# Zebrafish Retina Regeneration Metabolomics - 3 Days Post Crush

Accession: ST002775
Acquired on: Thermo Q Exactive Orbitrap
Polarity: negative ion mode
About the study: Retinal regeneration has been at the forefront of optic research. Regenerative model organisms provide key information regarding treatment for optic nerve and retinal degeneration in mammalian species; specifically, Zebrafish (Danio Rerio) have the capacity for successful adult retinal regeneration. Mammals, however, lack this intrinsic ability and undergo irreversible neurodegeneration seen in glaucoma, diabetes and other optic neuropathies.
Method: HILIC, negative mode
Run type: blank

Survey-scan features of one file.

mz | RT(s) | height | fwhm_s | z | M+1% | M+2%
428.875 | 614 | 2.0e4 | 9 | - | - | -
234.970 | 615 | 3.0e4 | 142 | - | - | -
372.867 | 615 | 2.3e4 | 24 | - | - | -
144.074 | 615 | 2.2e4 | 8 | - | - | -
103.003 | 615 | 2.0e4 | 9 | - | - | -
269.213 | 616 | 2.8e4 | 35 | - | - | -
180.956 | 616 | 2.2e4 | 16 | - | - | -
294.914 | 616 | 2.2e4 | 9 | - | - | -
318.975 | 617 | 1.0e5 | 158 | - | - | -
128.004 | 617 | 2.7e4 | 50 | - | - | -
221.958 | 618 | 1.1e5 | 175 | - | - | -
254.962 | 618 | 1.0e5 | 39 | - | - | -
229.930 | 618 | 4.5e4 | 188 | - | - | -
400.978 | 618 | 3.8e4 | 140 | - | - | -
124.040 | 618 | 3.3e4 | 188 | - | - | -
366.887 | 618 | 2.2e4 | 26 | - | - | -
175.962 | 618 | 1.9e4 | 19 | - | - | -
190.986 | 619 | 3.7e4 | 135 | - | - | -
118.029 | 619 | 1.9e4 | 9 | - | - | -
481.984 | 620 | 3.3e4 | 71 | - | - | -
346.880 | 620 | 2.5e4 | 5 | - | - | -
82.002 | 620 | 1.9e4 | 7 | - | - | -
141.019 | 621 | 9.9e4 | 30 | - | - | -
160.937 | 621 | 6.4e4 | 4 | - | - | -
480.986 | 621 | 2.6e4 | 21 | - | - | -
259.023 | 621 | 2.6e4 | 14 | - | - | -
128.017 | 621 | 2.5e4 | 29 | - | - | -
269.249 | 621 | 2.3e4 | 38 | - | - | -
166.050 | 621 | 1.8e4 | 9 | - | - | -
316.980 | 622 | 2.4e5 | 166 | - | - | -
164.895 | 622 | 3.1e4 | 81 | - | - | -
220.960 | 624 | 7.0e4 | 159 | - | - | -
268.943 | 624 | 3.6e4 | 89 | - | - | -
158.090 | 624 | 2.6e4 | 29 | - | - | -
221.082 | 624 | 2.5e4 | 19 | - | - | -
418.968 | 624 | 2.3e4 | 7 | - | - | -
302.052 | 624 | 2.2e4 | 9 | - | - | -
302.964 | 624 | 2.2e4 | 7 | - | - | -
149.035 | 625 | 2.7e4 | 28 | - | - | -
135.103 | 625 | 2.1e4 | 13 | - | - | -
